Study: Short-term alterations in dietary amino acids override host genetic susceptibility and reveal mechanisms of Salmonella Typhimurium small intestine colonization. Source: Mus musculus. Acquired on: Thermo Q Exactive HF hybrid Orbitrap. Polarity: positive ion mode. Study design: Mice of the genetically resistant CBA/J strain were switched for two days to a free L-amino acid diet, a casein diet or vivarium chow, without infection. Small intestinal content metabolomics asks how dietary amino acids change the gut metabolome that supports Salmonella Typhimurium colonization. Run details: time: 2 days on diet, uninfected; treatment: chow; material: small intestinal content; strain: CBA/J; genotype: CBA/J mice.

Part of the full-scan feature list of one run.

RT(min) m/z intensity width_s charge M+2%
8.69 358.172 1.5e6 6 1 -
8.69 301.150 8.5e5 8 - -
8.69 266.087 4.1e5 5 - -
8.70 369.249 1.1e6 6 1 -
8.70 389.166 6.4e5 8 - -
8.70 685.319 4.0e5 5 2 -
8.70 185.129 1.0e6 6 2 -
8.70 179.627 6.7e5 6 - -
8.70 198.087 6.3e5 7 - -
8.71 287.135 1.8e6 5 1 -
8.71 352.198 7.2e5 19 1 -
8.71 246.181 1.9e6 6 1 -
8.71 338.182 5.5e5 5 - -
8.71 349.160 5.5e5 5 - -
8.71 356.193 4.2e5 8 1 -
8.71 395.229 3.7e5 5 - -
8.72 572.340 5.9e5 6 2 -
8.72 380.154 4.0e5 7 - -
8.72 409.208 3.8e5 12 - -
8.73 269.113 2.1e6 6 1 -
8.73 161.128 9.1e5 2 1 -
8.73 343.234 4.5e5 6 - -
8.73 265.129 9.6e5 6 1 -
8.73 788.342 8.5e5 4 1 -
8.74 253.093 1.5e6 5 - -
8.74 391.171 6.6e5 5 1 -
8.74 317.218 6.0e5 5 - -
8.74 175.144 1.2e6 6 1 -
8.74 330.177 7.1e5 7 - -
8.74 307.150 5.1e5 8 - -
8.75 625.822 7.7e5 5 - -
8.76 306.129 9.8e5 6 1 -
8.76 367.121 4.0e5 7 - -
8.76 530.304 2.6e6 5 1 4
8.76 435.202 7.7e5 4 1 -
8.76 768.331 6.4e5 4 1 -
8.76 626.324 4.8e5 5 2 -
8.77 341.182 1.5e6 5 1 -
8.77 333.140 4.0e5 6 - -
8.77 265.656 3.7e5 5 - -
8.77 445.277 5.5e5 5 1 -
8.77 375.224 1.5e6 6 1 -
8.77 287.124 7.1e5 5 1 -
8.77 391.186 5.6e5 8 1 -
8.78 337.144 2.3e6 6 - -
8.78 304.150 2.8e6 5 1 -
8.78 375.198 8.7e5 5 1 -
8.78 277.103 7.8e5 6 1 -
8.78 235.092 5.5e5 11 - -
8.78 553.261 4.2e5 10 - -
8.79 262.103 3.0e6 6 1 -
8.79 873.748 2.0e6 6 3 -
8.79 575.298 6.0e5 5 - -
8.79 276.119 2.8e6 5 - -
8.79 315.166 1.5e6 5 1 -
8.79 163.071 8.6e5 4 - -
8.81 204.098 1.0e6 5 - -
8.81 365.182 2.4e6 5 1 -
8.81 244.129 4.7e5 7 - -
8.82 274.187 3.1e6 5 1 -
8.82 205.082 1.8e6 5 1 -
8.82 304.161 3.1e6 5 1 -
8.82 873.413 1.5e6 6 - -
8.82 331.234 6.5e5 5 1 -
8.82 756.729 4.4e5 5 - -
8.83 320.145 1.0e6 7 1 -
8.83 347.229 7.0e5 5 - -
8.84 170.092 7.4e5 8 - -
8.84 347.192 8.8e5 5 - -
8.84 365.105 4.1e5 4 1 -
8.87 234.108 2.3e6 5 1 -
8.87 415.193 1.8e6 5 - -
8.87 505.269 4.6e5 5 2 -
8.87 187.071 4.5e5 9 - -
8.87 981.979 7.9e5 4 2 -
8.87 336.140 3.8e5 5 - -
8.88 189.135 6.1e5 4 - -
8.88 258.108 1.3e6 5 1 -
8.88 344.156 5.6e5 10 1 -
8.88 444.258 4.0e5 9 2 -
8.89 259.140 2.2e6 5 - -
8.89 257.124 1.1e6 5 1 5
8.89 328.106 9.0e5 30 - -
8.89 287.135 6.5e5 5 1 -
8.89 871.946 2.3e6 5 2 -
8.89 373.244 1.6e6 6 1 -
8.89 187.126 8.0e5 5 - -
8.89 873.450 4.7e5 4 - -
8.89 476.198 3.7e5 9 1 -
8.89 438.234 3.7e5 6 - -
8.89 795.363 3.7e5 4 1 -
8.90 317.218 8.8e5 5 1 -
8.90 417.270 8.0e5 5 1 -
8.90 286.669 6.9e5 5 2 -
8.91 872.949 1.2e6 5 1 -
8.91 485.235 4.4e5 6 1 -
8.91 289.092 5.2e5 5 - -
8.91 326.116 5.0e5 5 - -
8.91 572.330 3.9e5 4 - -
8.91 189.171 1.7e6 5 1 -
8.91 487.165 5.4e5 4 - -
8.92 343.123 2.1e6 5 1 -
8.92 127.039 1.4e6 5 - -
8.92 85.029 1.1e6 5 - -
8.92 97.029 9.7e5 5 - -
8.92 145.050 7.7e5 5 - -
8.92 505.176 2.2e6 5 1 -
8.92 303.118 1.6e6 5 1 7
8.92 72.081 1.0e6 5 - -
8.92 242.113 9.8e5 7 1 -
8.92 342.139 9.7e5 5 1 -
8.92 725.827 7.2e5 5 2 -
8.92 305.161 7.1e5 5 1 -
8.92 1026.371 4.5e5 4 1 15
8.92 517.225 4.3e5 5 1 -
8.93 450.256 6.5e5 12 1 -
8.93 89.108 5.0e5 5 - -
8.93 406.145 4.6e5 6 - -
8.93 235.119 3.7e5 6 - -
8.93 305.145 9.4e5 6 1 -
8.93 218.150 4.4e5 8 - -
8.94 425.239 7.4e5 7 1 -
8.94 157.108 5.6e5 5 - -
8.95 531.314 4.2e5 4 1 -
8.96 161.128 1.6e6 8 1 -
8.96 319.125 8.8e5 6 1 -
8.96 646.809 5.1e5 5 2 -
8.96 502.214 4.1e5 8 1 -
8.96 144.102 5.3e5 7 - -
8.98 255.064 5.2e5 5 - -
8.98 274.103 5.0e5 9 - -
8.98 403.255 3.8e5 5 1 -
8.98 310.113 6.4e5 15 - -
8.99 279.134 7.5e5 5 1 -
9.00 446.152 7.2e5 6 - -
9.00 350.182 5.0e5 7 1 -
9.00 360.150 2.9e6 6 1 4
9.00 365.105 4.9e5 5 1 -
9.01 305.134 1.7e6 5 1 -
9.01 525.168 3.8e5 3 1 -
9.02 359.229 5.1e5 5 - -
9.02 501.230 4.9e5 8 - -
9.02 433.204 4.7e5 6 - -
9.02 347.156 4.6e5 6 - -
9.02 671.358 6.4e5 6 - -
9.02 327.203 3.7e5 5 1 -
9.02 285.069 3.7e5 5 - -
9.03 401.178 1.2e6 5 1 -
9.03 262.103 9.0e5 5 1 -
9.03 615.273 7.6e5 5 1 -
9.03 276.155 1.5e6 5 1 -
9.03 193.082 1.5e6 5 1 -
9.03 497.148 4.7e5 4 1 -
9.03 521.296 4.1e5 9 1 -
9.04 234.108 3.2e6 4 1 -
9.04 492.192 2.1e6 5 1 4
9.04 361.244 4.0e5 5 - -
9.04 670.856 9.9e5 6 1 -
9.04 318.130 6.6e5 7 1 -
9.04 256.165 5.3e5 6 1 -
9.05 491.225 8.5e5 5 1 -
9.05 392.130 8.2e5 6 1 -
9.05 391.146 5.7e5 7 1 -
9.05 364.135 5.0e5 6 - -
9.05 356.193 4.7e5 6 - -
9.05 190.082 3.9e5 4 - -
9.05 501.259 1.1e6 6 - -
9.06 295.114 7.4e5 23 - -
9.06 336.140 6.3e5 5 - -
9.06 820.868 4.3e5 6 1 -
9.06 359.156 4.2e5 10 - -
9.06 760.419 4.1e5 4 1 -
9.07 500.924 1.4e6 5 1 -
9.07 308.134 9.4e5 6 1 -
9.07 145.061 4.6e5 5 - -
9.07 370.172 4.2e5 6 - -
9.08 751.384 2.7e6 6 1 -
9.08 188.116 1.9e6 3 - -
9.08 398.203 1.6e6 5 1 -
9.08 333.140 1.3e6 6 - -
9.08 501.593 6.1e5 5 - -
9.08 458.236 5.6e5 7 2 -
9.08 767.256 4.5e5 4 - -
9.08 334.124 4.0e5 5 - -
9.08 430.230 4.0e5 6 - -
9.08 379.182 3.8e5 4 - -
9.08 333.129 3.7e5 4 - -
9.09 695.235 1.7e6 3 1 7
9.09 220.093 1.3e6 5 1 -
9.09 751.886 1.3e6 5 1 -
9.09 376.227 9.3e5 5 - -
9.09 330.118 5.9e5 4 1 -
9.09 428.176 5.5e5 10 - -
9.09 244.129 4.7e5 5 - -
9.09 261.144 6.3e5 4 - -
9.09 360.070 5.7e5 6 - -
9.09 404.177 5.0e5 5 - -
9.09 422.249 4.1e5 8 1 -
9.10 459.292 1.9e6 4 1 -
9.10 241.049 6.9e5 4 - -
9.11 175.119 3.4e6 1 - -
9.11 343.123 1.2e6 5 - -
9.11 321.129 8.3e5 20 - -
9.11 1026.371 4.1e5 4 1 -
9.11 325.113 2.2e6 5 1 -
9.11 525.267 6.7e5 4 1 -
9.11 85.029 4.8e5 8 - -
9.11 395.227 4.6e5 6 - -
9.12 505.176 8.2e5 4 1 -
9.12 347.192 9.4e5 4 - -
9.12 147.113 5.6e5 5 - -
9.12 127.039 5.0e5 5 - -
9.12 554.813 4.6e5 4 2 -
9.12 257.197 4.2e5 8 - -
9.12 189.171 1.2e6 6 - -
9.12 217.082 4.1e5 8 - -
9.13 739.261 4.8e5 4 1 -
9.13 554.311 8.2e5 4 1 -
9.13 176.116 6.3e5 1 - -
9.13 573.785 4.3e5 4 2 -
9.13 988.476 4.2e5 4 2 -
9.15 157.080 2.2e6 6 1 -
9.15 97.029 5.2e5 7 - -
9.15 461.198 3.9e5 3 - -
9.15 439.142 3.3e6 6 1 3
9.15 372.213 6.1e5 5 1 -
9.15 157.074 4.3e5 5 - -
9.15 572.230 4.3e5 4 1 -
9.16 265.239 9.1e5 9 1 -
9.16 158.092 7.5e5 2 - -
9.16 255.107 3.1e6 5 - -
9.17 598.799 1.0e6 5 2 -
9.17 163.060 5.8e5 6 - -
9.17 679.288 4.6e5 4 1 -
9.17 290.207 1.1e6 6 1 -
9.18 591.272 1.6e6 4 1 8
9.18 130.098 1.8e6 2 - -
9.18 158.092 9.7e5 1 - -
9.19 176.116 2.6e6 6 1 -
9.19 320.109 2.2e6 11 1 -
9.19 70.065 4.0e5 4 - -
9.19 292.114 2.4e6 6 - -
9.19 349.230 1.5e6 3 - -
9.19 116.071 1.0e6 7 - -
9.19 319.125 5.8e5 6 1 -
9.19 175.708 4.1e5 6 - -
9.19 174.533 4.0e5 6 - -
9.19 130.098 1.9e6 4 - -
9.19 260.172 4.9e5 6 - -
9.20 130.098 1.5e6 1 1 -
9.20 1016.009 7.6e5 5 1 -
9.20 1016.510 3.7e5 6 - -
9.21 677.341 8.5e5 5 3 -
9.22 1015.507 6.2e5 5 - -
9.23 175.124 6.2e5 1 - -
9.23 389.214 4.1e5 6 - -
9.23 433.204 1.3e6 5 - -
9.23 361.183 6.0e5 7 - -
9.23 678.009 4.8e5 6 - -
9.23 558.252 4.3e5 7 1 -
9.23 318.141 4.2e5 5 1 -
9.24 333.140 7.3e5 6 1 -
9.24 534.267 4.0e5 6 1 -
9.25 447.750 7.1e5 6 1 -
9.25 503.293 4.1e5 5 - -
9.26 220.093 8.6e5 5 1 -
9.26 311.160 6.3e5 5 - -
9.26 618.321 6.2e5 5 1 -
9.28 421.156 4.3e5 6 1 -
9.29 568.284 1.9e6 5 1 5
9.29 228.098 7.4e5 7 - -
9.29 333.213 6.9e5 5 1 -
9.30 674.263 5.1e5 5 - -
9.30 360.224 4.4e5 5 1 -
9.30 358.197 8.3e5 6 1 -
9.30 248.088 7.5e5 5 - -
9.31 247.104 1.0e6 5 1 -
9.31 786.878 8.7e5 6 2 -
9.32 733.362 1.7e6 5 1 9
9.32 323.128 1.6e6 6 - -
9.32 329.193 1.1e6 6 1 -
9.32 310.114 1.1e6 4 1 6
9.32 382.172 4.2e5 8 - -
9.32 453.209 4.0e5 5 1 -
9.34 273.119 8.5e5 5 1 6
9.34 500.246 5.7e5 6 1 -
9.34 420.163 4.5e5 5 1 -
9.34 360.150 1.3e6 5 1 -
9.34 827.990 1.2e6 5 2 -
9.34 303.166 6.9e5 7 1 -
9.34 375.151 5.9e5 6 1 -
9.34 669.331 5.8e5 4 1 -
9.35 566.268 4.0e5 5 2 -
9.36 623.315 7.3e5 6 1 -
9.37 234.181 1.4e6 7 1 -
9.37 565.766 7.4e5 5 - -
9.38 273.175 8.2e5 12 - -
9.38 297.144 9.2e5 6 1 -
9.39 249.072 3.0e6 6 1 -
9.39 651.282 1.5e6 4 1 9
9.39 129.102 9.9e5 2 1 -
9.40 317.193 4.3e5 6 1 -
9.40 148.116 3.2e6 5 1 -
9.40 131.090 1.4e6 5 1 -
9.41 129.102 1.1e6 3 1 -
9.41 174.135 7.9e5 5 - -
9.41 317.011 5.4e5 5 - -
9.42 237.054 4.6e5 5 - -
9.42 349.135 1.4e6 7 - -
9.42 579.239 5.3e5 5 - -
9.42 267.134 4.4e5 6 1 -
9.43 392.130 5.6e5 5 1 -
9.43 363.151 4.2e5 9 - -
9.43 74.096 3.2e6 7 - -
9.43 398.178 1.0e6 6 1 -
9.44 378.114 1.5e6 8 - -
9.44 496.225 5.2e5 4 1 -
9.44 386.203 4.0e5 6 1 -
9.44 643.359 1.3e6 4 2 -
9.44 646.298 4.1e5 6 - -
9.44 350.119 3.1e6 6 1 -
9.44 771.399 9.6e5 6 1 9
9.44 571.783 3.8e5 7 2 -
9.45 408.209 6.7e5 3 1 -
9.45 151.626 5.0e5 8 - -
9.46 322.124 6.4e5 6 - -
9.46 319.125 8.2e5 6 1 -
9.46 289.151 6.5e5 7 1 -
9.46 466.213 4.9e5 9 - -
9.47 281.080 6.3e5 7 - -
9.47 562.262 4.8e5 6 - -
9.47 465.209 2.1e6 8 - -
9.47 403.193 1.8e6 5 1 -
9.48 285.119 2.0e6 6 - -
9.48 521.272 4.5e5 5 1 -
9.49 625.858 6.7e5 6 2 -
9.49 301.187 4.8e5 7 - -
9.49 374.215 4.6e5 5 - -
9.50 391.146 1.1e6 8 - -
9.50 299.135 8.4e5 5 - -
9.50 365.105 3.9e5 4 - -
9.50 133.097 6.1e5 6 - -
9.50 766.272 6.1e5 5 1 11
9.50 558.296 3.8e5 3 - -
9.51 97.029 1.3e6 1 - -
9.51 163.060 2.3e6 1 - -
9.51 203.066 5.1e5 5 - -
9.52 203.103 3.4e6 5 - -
9.52 127.039 1.6e6 1 - -
9.52 557.794 9.0e5 5 - -
9.52 259.140 4.9e5 4 - -
9.53 116.071 8.7e5 8 - -
9.53 387.162 4.7e5 4 1 21
9.53 359.203 4.5e5 6 - -
9.53 362.167 4.3e5 7 - -
9.53 145.050 2.1e6 2 - -
9.53 557.293 1.6e6 5 - -
9.53 458.188 4.1e5 6 - -
9.53 475.288 3.9e5 4 1 -
9.54 725.245 2.5e6 4 1 8
9.54 575.315 6.3e5 5 - -
9.54 218.150 2.8e6 5 1 -
9.54 204.087 8.4e5 7 - -
9.54 357.160 4.6e5 5 - -
9.55 127.039 2.9e6 2 1 -
9.55 487.166 1.9e6 6 1 5
9.55 333.140 1.6e6 4 1 -
9.55 385.219 1.2e6 6 - -
9.55 307.102 9.2e5 5 - -
9.55 130.550 7.6e5 6 - -
9.55 982.509 6.9e5 2 - -
9.55 390.162 6.5e5 9 1 -
9.55 507.182 5.5e5 6 1 -
9.55 519.193 5.2e5 5 - -
9.55 181.071 4.3e5 6 - -
9.55 130.549 1.5e6 6 - -
9.55 685.239 7.0e5 4 1 -
9.55 472.244 5.9e5 5 - -
9.55 404.214 5.8e5 8 - -
9.55 525.239 5.4e5 5 - -
9.55 114.039 4.5e5 4 - -
9.56 275.124 1.1e6 5 - -
9.56 289.092 9.2e5 6 - -
9.56 109.028 7.9e5 6 - -
9.56 91.039 6.8e5 5 - -
9.56 905.009 6.0e5 4 - -
9.56 667.229 4.6e5 4 1 -
9.56 528.161 1.2e6 9 1 -
9.56 438.172 4.4e5 8 - -
9.56 816.336 4.4e5 5 - -
9.56 550.234 4.3e5 8 - -
9.56 321.129 3.8e5 10 - -
9.57 506.180 2.5e6 5 - -
9.57 469.155 4.1e5 4 - -
9.57 356.156 2.2e6 6 - -
9.57 342.140 1.4e6 24 - -
9.57 193.113 1.3e6 6 - -
9.57 327.117 3.7e5 3 - -
9.58 726.266 1.0e6 7 1 -
9.58 837.889 9.5e5 4 2 -
